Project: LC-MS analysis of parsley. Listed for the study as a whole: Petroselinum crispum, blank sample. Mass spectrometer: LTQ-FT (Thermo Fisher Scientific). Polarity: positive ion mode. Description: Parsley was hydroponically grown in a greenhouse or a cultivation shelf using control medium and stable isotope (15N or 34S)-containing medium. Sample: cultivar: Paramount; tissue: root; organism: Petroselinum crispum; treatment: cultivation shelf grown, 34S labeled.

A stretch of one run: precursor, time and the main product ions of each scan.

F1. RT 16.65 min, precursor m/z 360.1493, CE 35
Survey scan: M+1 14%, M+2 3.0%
199.1696 ... 6
228.0468 ... 4
259.0585 ... 4
260.0087 ... 4
270.9564 ... 9
276.7627 ... 6
277.8930 ... 6
280.0027 ... 4
280.8250 ... 7
288.9334 ... 12
290.0081 ... 12
306.7325 ... 7
307.7764 ... 11
324.2561 ... 8
324.9495 ... 60
325.9163 ... 64
342.8192 ... 100
343.9961 ... 33

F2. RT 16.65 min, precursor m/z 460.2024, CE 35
132.9922 ... 26
144.9955 ... 3
163.0622 ... 14
252.0333 ... 7
277.1454 ... 4
279.8730 ... 99
288.9473 ... 6
298.0593 ... 100
299.2591 ... 7
313.3901 ... 21
323.9645 ... 11
324.8888 ... 29
328.3366 ... 5
330.9941 ... 25
332.1721 ... 5
341.0644 ... 3
345.0243 ... 17
358.9138 ... 18
363.8300 ... 13
367.0474 ... 7
386.7204 ... 16
395.0751 ... 3
397.1571 ... 8
398.3134 ... 22
402.3983 ... 11
406.1331 ... 8
410.9101 ... 4
413.9777 ... 16
415.1727 ... 18
416.3477 ... 40
429.3700 ... 11
442.2484 ... 22

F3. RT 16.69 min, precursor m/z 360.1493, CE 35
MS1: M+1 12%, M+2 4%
144.8951 ... 7
162.9347 ... 7
179.9861 ... 9
198.1513 ... 5
258.8317 ... 6
276.8990 ... 7
288.9188 ... 24
306.3580 ... 6
307.0941 ... 13
324.3279 ... 34
324.9283 ... 100
342.2501 ... 17
342.9100 ... 65

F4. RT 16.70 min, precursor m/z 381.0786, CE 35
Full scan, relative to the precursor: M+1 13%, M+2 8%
200.9405 ... 21
219.0100 ... 23
246.9518 ... 4
275.0855 ... 9
290.9304 ... 4
319.0460 ... 11
335.9601 ... 49
336.9771 ... 25
344.9590 ... 10
363.0188 ... 100

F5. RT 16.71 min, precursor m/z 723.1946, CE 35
321.1346 ... 100
381.3926 ... 64
466.8314 ... 32
473.8021 ... 38
562.9892 ... 41
594.2409 ... 32
618.8460 ... 53

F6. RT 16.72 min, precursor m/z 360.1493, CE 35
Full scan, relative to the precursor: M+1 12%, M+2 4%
127.0423 ... 5
145.0423 ... 4
162.8187 ... 5
180.0346 ... 5
180.9819 ... 4
196.9505 ... 3
198.0833 ... 7
199.2519 ... 5
258.7275 ... 6
259.9298 ... 5
270.9853 ... 10
280.1761 ... 6
288.9277 ... 13
289.9203 ... 10
296.1614 ... 3
306.8280 ... 9
307.8220 ... 9
314.7436 ... 5
316.9777 ... 6
324.1472 ... 8
324.9293 ... 64
325.9766 ... 86
341.2583 ... 5
342.8674 ... 100
344.0577 ... 57

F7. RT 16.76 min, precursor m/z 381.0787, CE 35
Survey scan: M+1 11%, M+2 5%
201.0442 ... 18
219.0333 ... 20
247.1091 ... 3
274.9801 ... 8
291.0135 ... 3
318.9277 ... 10
336.0766 ... 28
337.0408 ... 22
345.0893 ... 15
363.0778 ... 100

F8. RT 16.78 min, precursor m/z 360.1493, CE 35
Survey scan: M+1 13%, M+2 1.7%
127.0166 ... 5
162.8821 ... 6
181.0330 ... 5
228.1257 ... 5
232.0880 ... 4
260.1552 ... 3
271.0366 ... 9
274.1627 ... 4
277.8180 ... 3
280.1957 ... 16
280.8785 ... 3
289.0137 ... 12
289.9460 ... 11
299.2029 ... 5
307.9017 ... 15
314.8472 ... 6
317.3051 ... 5
324.2871 ... 20
324.9516 ... 77
325.9559 ... 81
333.4034 ... 4
337.9714 ... 3
341.8322 ... 13
342.9445 ... 100
343.9231 ... 74

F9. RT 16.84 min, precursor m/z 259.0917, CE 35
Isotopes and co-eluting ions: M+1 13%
129.9451 ... 100

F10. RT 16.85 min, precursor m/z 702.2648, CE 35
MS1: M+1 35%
245.2039 ... 20
248.9586 ... 22
411.0219 ... 100
461.0568 ... 27
512.2634 ... 44
522.0273 ... 32
527.5765 ... 36
570.5843 ... 17
603.9512 ... 58
684.5051 ... 55
685.3793 ... 27

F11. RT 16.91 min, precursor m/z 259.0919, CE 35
129.9516 ... 100

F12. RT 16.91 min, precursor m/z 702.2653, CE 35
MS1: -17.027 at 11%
491.5155 ... 24
527.4457 ... 38
540.2988 ... 100
573.4938 ... 17
609.3653 ... 18
637.6650 ... 62
683.4410 ... 61

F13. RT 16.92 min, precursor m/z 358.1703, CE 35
114.8915 ... 9
208.7553 ... 9
259.0419 ... 29
294.2917 ... 6
294.9951 ... 100
312.1193 ... 6
313.3481 ... 4
314.2118 ... 4
340.2158 ... 34
340.9399 ... 36

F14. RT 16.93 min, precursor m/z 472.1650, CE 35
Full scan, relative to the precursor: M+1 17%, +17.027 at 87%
227.2314 ... 61
291.8751 ... 16
297.3244 ... 13
298.8139 ... 6
309.0543 ... 28
310.3305 ... 53
333.0579 ... 28
337.9617 ... 52
358.3495 ... 11
359.4256 ... 18
428.4591 ... 19
436.0705 ... 27
444.9572 ... 19
454.3477 ... 100

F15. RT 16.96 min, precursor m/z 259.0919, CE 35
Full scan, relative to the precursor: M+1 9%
129.9710 ... 100

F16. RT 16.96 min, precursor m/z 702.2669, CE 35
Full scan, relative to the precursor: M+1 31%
511.2680 ... 100
573.2197 ... 58

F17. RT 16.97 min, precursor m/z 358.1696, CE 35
115.0093 ... 4
150.0266 ... 4
208.8634 ... 14
226.0730 ... 4
229.0759 ... 4
270.2514 ... 5
294.3550 ... 24
295.0438 ... 100
314.1041 ... 6
341.1372 ... 16

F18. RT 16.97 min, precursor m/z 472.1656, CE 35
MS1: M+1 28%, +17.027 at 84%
265.1331 ... 43
274.0686 ... 43
310.0415 ... 37
324.2158 ... 25
343.2710 ... 62
347.0597 ... 21
352.3147 ... 13
354.0465 ... 21
358.3298 ... 21
368.2553 ... 26
371.8209 ... 12
374.0870 ... 8
407.8398 ... 8
417.9283 ... 8
425.9362 ... 21
435.9790 ... 100
442.4943 ... 23
454.0615 ... 48

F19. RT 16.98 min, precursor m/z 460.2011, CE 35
162.1776 ... 26
177.1366 ... 16
241.2099 ... 11
258.8032 ... 21
262.7267 ... 5
279.8668 ... 100
284.0941 ... 22
289.1251 ... 41
298.1783 ... 50
309.3401 ... 37
324.9264 ... 43
330.7512 ... 79
331.3675 ... 12
339.2922 ... 28
361.9759 ... 8
376.1886 ... 11
392.7795 ... 11
396.1682 ... 21
398.3715 ... 4
414.1120 ... 9
415.3597 ... 14
416.2618 ... 27
425.1502 ... 24
429.8814 ... 6
441.0729 ... 7
442.2579 ... 40

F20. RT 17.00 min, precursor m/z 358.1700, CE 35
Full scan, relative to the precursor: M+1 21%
114.9870 ... 8
150.0801 ... 4
208.8591 ... 11
240.8689 ... 3
258.0688 ... 6
258.8419 ... 36
295.0824 ... 100
312.0988 ... 7
313.9272 ... 9

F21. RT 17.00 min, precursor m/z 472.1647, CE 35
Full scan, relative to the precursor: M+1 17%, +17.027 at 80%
209.0330 ... 40
221.0764 ... 26
250.1223 ... 46
291.3091 ... 54
297.9917 ... 100
310.0504 ... 57
339.7906 ... 43
340.7477 ... 28
343.1457 ... 98
359.1365 ... 30
374.3389 ... 53
383.0540 ... 14
426.2065 ... 26
427.1709 ... 16
454.1399 ... 64
454.7462 ... 23

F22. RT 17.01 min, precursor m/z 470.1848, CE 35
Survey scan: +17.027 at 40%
178.9474 ... 8
244.1716 ... 5
254.9397 ... 15
259.0574 ... 6
262.1321 ... 12
290.2825 ... 12
293.2516 ... 20
294.3665 ... 18
305.7502 ... 4
312.8049 ... 3
336.0544 ... 3
337.8616 ... 10
341.1625 ... 100
348.3138 ... 4
363.7153 ... 4
406.1398 ... 8
425.2578 ... 11
426.0872 ... 9
429.2012 ... 3
434.1932 ... 7
452.2841 ... 13
453.2511 ... 5

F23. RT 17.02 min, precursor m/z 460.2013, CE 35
134.1304 ... 5
162.8681 ... 4
184.0694 ... 5
224.8801 ... 4
280.1165 ... 32
289.1110 ... 12
295.3148 ... 11
297.1358 ... 9
297.9048 ... 49
331.1071 ... 100
354.2444 ... 9
358.2119 ... 4
370.8049 ... 6
376.9795 ... 4
395.3557 ... 8
401.3195 ... 6
415.1512 ... 15
415.7721 ... 6
419.0022 ... 11
434.1793 ... 7
443.1519 ... 5
452.0564 ... 10

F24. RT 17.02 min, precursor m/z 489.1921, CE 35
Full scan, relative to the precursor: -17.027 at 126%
147.1364 ... 8
245.2896 ... 3
342.1810 ... 9
360.0905 ... 100
391.2045 ... 4
400.2000 ... 4
401.2387 ... 4
405.2178 ... 5
471.2018 ... 3

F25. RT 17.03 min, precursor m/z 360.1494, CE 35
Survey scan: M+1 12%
127.0507 ... 3
144.9661 ... 4
162.8938 ... 5
180.0717 ... 7
198.1062 ... 6
288.8870 ... 18
306.9753 ... 12
324.0128 ... 11
324.8613 ... 100
342.0990 ... 14
342.9831 ... 70

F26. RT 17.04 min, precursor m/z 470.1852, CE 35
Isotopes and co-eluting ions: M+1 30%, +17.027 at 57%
147.1337 ... 4
163.1398 ... 6
202.0956 ... 11
241.1275 ... 11
253.9809 ... 16
258.2566 ... 6
261.9478 ... 31
294.8777 ... 16
317.0652 ... 41
321.9941 ... 7
338.0514 ... 57
341.0901 ... 100
352.0068 ... 22
369.1020 ... 7
385.1040 ... 6
398.0194 ... 13
410.4378 ... 6
424.4753 ... 78
425.4989 ... 24
426.3152 ... 10
434.0755 ... 38
435.2199 ... 7
452.2245 ... 42

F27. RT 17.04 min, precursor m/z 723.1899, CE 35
320.8813 ... 97
381.1223 ... 29
679.3865 ... 61
705.8238 ... 100

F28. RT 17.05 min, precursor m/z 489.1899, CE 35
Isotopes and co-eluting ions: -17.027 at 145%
147.0659 ... 6
240.2124 ... 4
342.2937 ... 5
355.1620 ... 5
359.1302 ... 6
360.1765 ... 100
398.0928 ... 5
427.1862 ... 3
471.1405 ... 3
472.3523 ... 5

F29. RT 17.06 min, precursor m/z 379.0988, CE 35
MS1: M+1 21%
129.1517 ... 4
181.0218 ... 24
182.1469 ... 6
200.9223 ... 4
203.1764 ... 5
204.1288 ... 3
204.7791 ... 4
221.9714 ... 6
235.2735 ... 5
245.2156 ... 5
247.0083 ... 10
249.9350 ... 4
271.2586 ... 6
273.1464 ... 4
281.2563 ... 6
283.1628 ... 6
287.2570 ... 5
288.2881 ... 7
289.1948 ... 12
293.1070 ... 8
305.2010 ... 17
316.1104 ... 10
316.8183 ... 5
319.0008 ... 9
333.0131 ... 4
334.7142 ... 10
343.2609 ... 7
351.2815 ... 6
360.4217 ... 17
361.1228 ... 100
361.8344 ... 5

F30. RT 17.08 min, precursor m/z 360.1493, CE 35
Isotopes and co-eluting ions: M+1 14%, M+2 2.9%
127.0026 ... 3
162.8479 ... 4
180.0724 ... 6
198.0381 ... 7
258.9272 ... 4
289.0877 ... 17
306.3378 ... 4
306.9834 ... 12
314.0502 ... 3
324.1051 ... 17
324.9249 ... 100
341.2358 ... 3
342.1894 ... 15
342.8998 ... 75

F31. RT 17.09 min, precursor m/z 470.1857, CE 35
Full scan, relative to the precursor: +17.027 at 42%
241.8499 ... 10
246.0421 ... 11
261.7715 ... 4
265.1961 ... 7
292.1246 ... 4
296.1861 ... 5
335.7085 ... 5
337.8362 ... 14
340.3912 ... 11
341.0713 ... 100
382.8496 ... 7
395.3336 ... 5
405.8546 ... 11
407.8545 ... 5
423.4698 ... 7
425.1880 ... 5
434.3651 ... 5
452.2104 ... 4
461.0418 ... 7

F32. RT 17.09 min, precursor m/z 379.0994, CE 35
129.0803 ... 21
181.0882 ... 77
195.1088 ... 9
204.2535 ... 21
205.1932 ... 10
247.0278 ... 26
249.0643 ... 17
250.2216 ... 19
262.9887 ... 10
265.2625 ... 9
271.9664 ... 17
276.9128 ... 19
281.2048 ... 8
282.0903 ... 13
288.0209 ... 60
289.2203 ... 40
291.2188 ... 20
292.8947 ... 9
295.3036 ... 15
297.1107 ... 9
300.9245 ... 10
305.2527 ... 56
306.2125 ... 8
307.1254 ... 39
315.1680 ... 9
317.1997 ... 29
319.0850 ... 30
333.1289 ... 12
335.1690 ... 32
344.2744 ... 8
351.0863 ... 11
361.1104 ... 100
362.2574 ... 10
363.7387 ... 25
369.6770 ... 18
370.4205 ... 18

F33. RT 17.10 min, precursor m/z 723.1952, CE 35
314.8907 ... 32
371.0880 ... 34
519.2622 ... 38
546.7235 ... 70
549.0267 ... 46
589.3997 ... 31
633.1503 ... 100
704.4682 ... 51

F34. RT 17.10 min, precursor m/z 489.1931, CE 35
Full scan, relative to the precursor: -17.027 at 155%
230.9564 ... 3
300.2177 ... 6
360.0905 ... 100
399.0043 ... 4
408.0501 ... 3
424.3985 ... 8
443.1649 ... 4
470.4392 ... 5
471.3722 ... 9

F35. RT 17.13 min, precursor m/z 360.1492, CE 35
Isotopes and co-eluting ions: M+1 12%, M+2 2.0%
127.0038 ... 5
144.9498 ... 4
162.9609 ... 5
180.0030 ... 7
198.0827 ... 7
258.8435 ... 5
276.7577 ... 7
288.9639 ... 20
307.0423 ... 8
324.2797 ... 34
324.9598 ... 100
341.7278 ... 13
342.9013 ... 84

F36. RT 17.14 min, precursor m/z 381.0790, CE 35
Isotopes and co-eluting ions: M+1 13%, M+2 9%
201.0041 ... 40
219.0625 ... 37
246.9323 ... 11
251.1748 ... 3
265.2363 ... 8
274.9585 ... 6
285.1051 ... 7
290.7617 ... 9
306.3637 ... 3
319.0792 ... 15
320.9768 ... 6
335.8784 ... 14
337.0469 ... 34
345.0933 ... 9
362.1327 ... 8
363.0575 ... 100

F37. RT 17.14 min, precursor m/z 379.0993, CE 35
118.8994 ... 3
128.9997 ... 12
148.0185 ... 4
163.1429 ... 7
180.9926 ... 43
182.0820 ... 4
247.1200 ... 14
250.1064 ... 19
271.0131 ... 4
273.1293 ... 3
276.9811 ... 4
289.1721 ... 12
301.2768 ... 4
305.2389 ... 28
307.2234 ... 7
317.1263 ... 17
321.0353 ... 4
322.3910 ... 10
330.9619 ... 5
332.9840 ... 5
337.3817 ... 7
360.3928 ... 20
361.1919 ... 100

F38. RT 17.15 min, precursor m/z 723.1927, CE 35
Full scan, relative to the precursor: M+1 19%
323.8879 ... 58
377.4309 ... 23
423.5117 ... 52
509.1343 ... 85
531.3051 ... 34
549.8970 ... 17
551.9035 ... 83
592.7668 ... 24
594.1309 ... 100
608.4042 ... 44
657.0295 ... 18
676.9327 ... 35
687.1191 ... 64
706.1925 ... 16

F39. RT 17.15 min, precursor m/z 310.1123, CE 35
117.9517 ... 9
129.9837 ... 49
146.0734 ... 3
163.9991 ... 29
181.0122 ... 100
235.1218 ... 14
274.2789 ... 5
291.2643 ... 16
292.1025 ... 65
293.2624 ... 3
300.9952 ... 5

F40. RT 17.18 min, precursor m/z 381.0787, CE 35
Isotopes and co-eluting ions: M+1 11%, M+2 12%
200.9193 ... 42
219.1015 ... 42
252.1741 ... 4
256.8831 ... 3
275.0740 ... 8
317.9407 ... 4
319.0379 ... 7
320.9733 ... 4
334.2313 ... 7
335.0103 ... 3
336.0265 ... 30
337.1240 ... 24
345.0447 ... 15
353.0627 ... 3
362.0975 ... 22
363.0593 ... 100
